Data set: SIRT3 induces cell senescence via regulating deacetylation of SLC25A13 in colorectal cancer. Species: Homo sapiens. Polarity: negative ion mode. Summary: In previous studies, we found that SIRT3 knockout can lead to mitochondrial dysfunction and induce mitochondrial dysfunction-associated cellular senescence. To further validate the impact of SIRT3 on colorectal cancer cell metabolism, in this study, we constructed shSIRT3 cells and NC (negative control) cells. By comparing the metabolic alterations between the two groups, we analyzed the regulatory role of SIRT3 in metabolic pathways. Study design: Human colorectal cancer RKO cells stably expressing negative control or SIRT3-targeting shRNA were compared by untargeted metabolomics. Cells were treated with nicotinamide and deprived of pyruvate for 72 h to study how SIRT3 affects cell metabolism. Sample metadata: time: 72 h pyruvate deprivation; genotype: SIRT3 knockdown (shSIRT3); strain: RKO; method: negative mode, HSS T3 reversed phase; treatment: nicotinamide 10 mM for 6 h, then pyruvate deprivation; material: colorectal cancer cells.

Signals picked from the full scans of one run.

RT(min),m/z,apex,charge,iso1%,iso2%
1.10,84.949,4.5e5,-,-,-
1.10,249.972,3.0e5,-,-,-
1.10,371.849,2.7e5,-,-,-
1.10,237.987,2.6e5,-,-,-
1.10,188.861,2.4e5,-,-,-
1.10,331.832,2.1e5,-,-,-
1.10,195.721,1.7e5,-,-,-
1.12,112.039,1.9e6,-,-,-
1.12,273.873,1.8e6,-,-,-
1.12,242.943,1.6e6,-,-,-
1.12,282.961,1.3e6,-,-,-
1.12,154.973,9.4e5,-,-,-
1.12,309.975,7.3e5,-,-,-
1.12,224.838,5.8e5,-,-,-
1.12,273.001,5.7e5,-,-,-
1.12,275.870,5.4e5,-,-,-
1.12,345.826,5.0e5,-,-,-
1.12,266.922,4.8e5,-,-,-
1.12,284.841,4.2e5,-,-,-
1.12,287.994,4.1e5,-,-,-
1.12,309.849,3.9e5,-,-,-
1.12,269.957,3.8e5,-,-,-
1.12,324.881,3.1e5,-,-,-
1.12,301.051,2.3e5,-,-,-
1.12,406.777,2.0e5,-,-,-
1.13,524.011,8.4e5,-,-,-
1.13,492.068,7.2e5,-,-,-
1.13,163.838,6.4e5,-,-,-
1.13,567.974,4.4e5,-,-,-
1.13,370.977,4.4e5,-,-,-
1.13,458.946,3.8e5,-,-,-
1.13,308.915,3.3e5,-,-,-
1.13,166.834,3.2e5,-,-,-
1.13,282.797,2.4e5,-,-,-
1.13,254.990,2.3e5,-,-,-
1.13,168.831,2.2e5,-,-,-
1.13,404.800,2.0e5,-,-,-
1.15,448.016,1.9e6,1,17,-
1.15,164.838,9.4e5,-,-,-
1.15,545.992,7.5e5,-,-,-
1.15,505.974,7.4e5,-,-,-
1.15,514.050,4.4e5,-,-,-
1.15,342.800,3.7e5,-,-,-
1.15,280.800,3.4e5,-,-,-
1.15,390.980,2.3e5,-,-,-
1.15,442.006,2.3e5,-,-,-
1.15,536.031,2.2e5,-,-,-
1.15,621.986,2.1e5,-,-,-
1.15,286.839,2.1e5,-,-,-
1.15,436.964,1.8e5,-,-,-
1.16,386.016,1.8e6,1,13,44
1.16,364.034,1.0e6,-,-,-
1.16,399.008,6.7e5,-,-,-
1.16,443.974,6.3e5,-,-,-
1.16,418.928,3.1e5,-,-,-
1.16,625.932,1.8e5,-,-,-
1.18,286.933,5.3e5,-,-,-
1.18,188.865,3.4e5,-,-,-
1.18,159.843,3.3e5,-,-,-
1.18,319.810,2.7e5,-,-,-
1.18,480.927,2.4e5,-,-,-
1.18,213.870,2.3e5,-,-,-
1.18,284.796,2.1e5,-,-,-
1.18,401.989,2.1e5,-,-,-
1.18,565.929,1.9e5,-,-,-
1.18,643.969,1.7e5,-,-,-
1.19,445.971,3.7e5,-,-,-
1.19,261.072,2.5e5,-,-,-
1.19,507.971,2.5e5,-,-,-
1.19,237.896,2.5e5,-,-,-
1.19,563.932,2.2e5,-,-,-
1.19,190.860,1.6e5,-,-,-
1.21,184.955,2.6e5,-,-,-
1.21,218.799,2.6e5,-,-,-
1.21,469.692,2.2e5,-,-,-
1.21,289.889,2.0e5,-,-,-
1.21,429.019,1.8e5,-,-,-
1.21,122.031,1.5e5,-,-,-
1.21,199.872,1.5e5,-,-,-
1.23,101.023,1.5e6,-,-,-
1.23,271.999,6.5e5,-,-,-
1.23,224.932,3.5e5,-,-,-
1.23,188.956,2.4e5,-,-,-
1.23,246.915,2.3e5,-,-,-
1.23,135.029,2.3e5,-,-,-
1.23,478.089,2.2e5,-,-,-
1.23,473.705,2.0e5,-,-,-
1.24,96.958,1.1e6,-,-,-
1.24,91.002,6.8e5,-,-,-
1.24,325.043,4.9e5,-,-,-
1.24,211.873,3.1e5,-,-,-
1.24,453.930,2.4e5,-,-,-
1.24,199.813,2.1e5,-,-,-
1.24,322.977,1.6e5,-,-,-
1.26,306.094,2.8e5,-,-,-
1.26,96.971,2.1e5,-,-,-
1.26,118.898,2.1e5,-,-,-
1.27,127.013,1.6e6,-,-,-
1.27,469.711,7.6e5,-,-,-
1.27,467.714,7.2e5,-,-,-
